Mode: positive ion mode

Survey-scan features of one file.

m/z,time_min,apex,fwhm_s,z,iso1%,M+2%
564.529,15.85,3.2e2,123,-,-,-
440.353,15.86,2.2e2,11,-,-,-
526.415,15.86,1.5e2,45,-,-,-
590.543,15.87,2.4e2,28,-,-,-
540.527,15.87,2.1e2,46,-,-,-
549.497,15.87,1.7e2,8,-,-,-
512.500,15.87,1.7e2,42,-,-,-
539.514,15.87,1.6e2,32,-,-,-
531.401,15.88,2.9e2,7,-,-,-
560.499,15.88,2.2e2,72,-,-,-
518.455,15.88,1.7e2,7,-,-,-
509.469,15.88,1.6e2,16,-,-,-
520.468,15.89,2.3e2,46,-,-,-
523.483,15.89,1.6e2,35,-,-,-
551.520,15.89,1.6e2,3,-,-,-
580.561,15.90,2.2e2,12,-,-,-
482.454,15.90,1.8e2,8,-,-,-
563.513,15.90,1.7e2,17,-,-,-
608.582,15.90,1.7e2,7,-,-,-
586.508,15.90,1.6e2,19,-,-,-
577.532,15.90,1.5e2,15,-,-,-
577.525,15.91,1.5e2,37,-,-,-
622.600,15.91,1.5e2,37,-,-,-
556.449,15.91,1.5e2,50,-,-,-
602.542,15.93,1.8e2,51,-,-,-
566.543,15.94,3.1e2,114,-,-,-
608.590,15.94,1.5e2,5,-,-,-
552.529,15.95,3.0e2,55,-,-,-
284.289,15.96,2.2e2,7,1,23,-
574.509,15.96,2.0e2,7,-,-,-
616.554,15.96,1.6e2,63,-,-,-
570.451,15.97,2.0e2,13,-,-,-
574.510,15.97,2.0e2,44,-,-,-
565.529,15.98,1.7e2,11,-,-,-
579.542,15.98,1.6e2,31,-,-,-
582.572,15.99,1.4e2,14,-,-,-
620.586,16.00,1.8e2,59,-,-,-
410.342,16.01,1.4e2,25,-,-,-
636.611,16.01,1.4e2,24,-,-,-
553.531,16.02,1.5e2,30,-,-,-
310.302,16.02,8.1e2,8,1,27,-
580.557,16.02,2.5e2,61,1,49,-
482.425,16.02,2.4e2,7,-,-,-
554.542,16.02,2.2e2,30,-,-,-
535.482,16.03,1.6e2,10,-,-,-
590.543,16.04,2.4e2,35,-,-,-
551.511,16.04,1.6e2,45,-,-,-
579.544,16.06,1.5e2,35,-,-,-
614.498,16.07,2.3e2,13,-,-,-
521.467,16.07,1.6e2,66,-,-,-
565.530,16.07,1.6e2,9,-,-,-
572.459,16.08,2.3e2,4,-,-,-
523.474,16.08,1.5e2,6,-,-,-
600.518,16.12,1.5e2,5,-,-,-
632.585,16.13,1.6e2,10,-,-,-
622.604,16.13,1.5e2,11,-,-,-
496.462,16.13,1.9e2,9,-,-,-
600.495,16.13,1.8e2,6,-,-,-
572.455,16.14,2.2e2,11,-,-,-
594.572,16.14,2.1e2,40,-,-,-
578.542,16.15,2.9e2,146,-,-,-
554.538,16.17,2.0e2,5,-,-,-
582.567,16.17,1.5e2,7,-,-,-
563.507,16.17,1.5e2,7,-,-,-
526.516,16.17,1.4e2,90,-,-,-
549.497,16.18,1.5e2,15,-,-,-
658.490,16.19,1.4e2,29,-,-,-
568.559,16.19,2.1e2,50,-,-,-
586.488,16.19,1.6e2,4,-,-,-
535.473,16.21,1.5e2,3,-,-,-
540.530,16.22,1.6e2,14,1,43,-
604.557,16.23,2.1e2,75,-,-,-
480.435,16.23,1.6e2,3,-,-,-
526.420,16.23,1.5e2,4,-,-,-
454.378,16.24,1.9e2,6,-,-,-
628.173,16.26,3.0e3,4,1,57,43
642.190,16.26,9.5e2,4,1,64,46
371.092,16.26,7.0e2,4,1,40,25
633.137,16.26,5.2e2,4,1,58,41
445.108,16.26,3.1e2,4,1,44,29
223.061,16.26,2.6e2,4,-,-,-
593.138,16.26,2.6e2,3,1,54,51
611.151,16.26,2.3e2,5,-,-,-
649.104,16.26,1.9e2,4,1,54,-
656.197,16.26,1.6e2,3,1,53,38
496.469,16.26,1.6e2,8,-,-,-
612.151,16.26,1.5e2,4,-,-,-
632.584,16.27,1.5e2,6,-,-,-
618.570,16.30,1.9e2,65,-,-,-
607.271,16.32,2.1e3,5,1,41,11
608.584,16.32,1.7e2,27,-,-,-
606.263,16.33,8.2e2,5,-,-,-
622.605,16.35,1.4e2,7,-,-,-
440.349,16.36,2.3e2,45,-,-,-
510.480,16.36,1.8e2,46,-,-,-
602.538,16.36,1.6e2,21,-,-,-
588.524,16.36,1.5e2,8,-,-,-
632.581,16.36,1.5e2,17,-,-,-
876.627,16.37,1.5e2,8,1,60,-
537.493,16.37,1.5e2,23,-,-,-
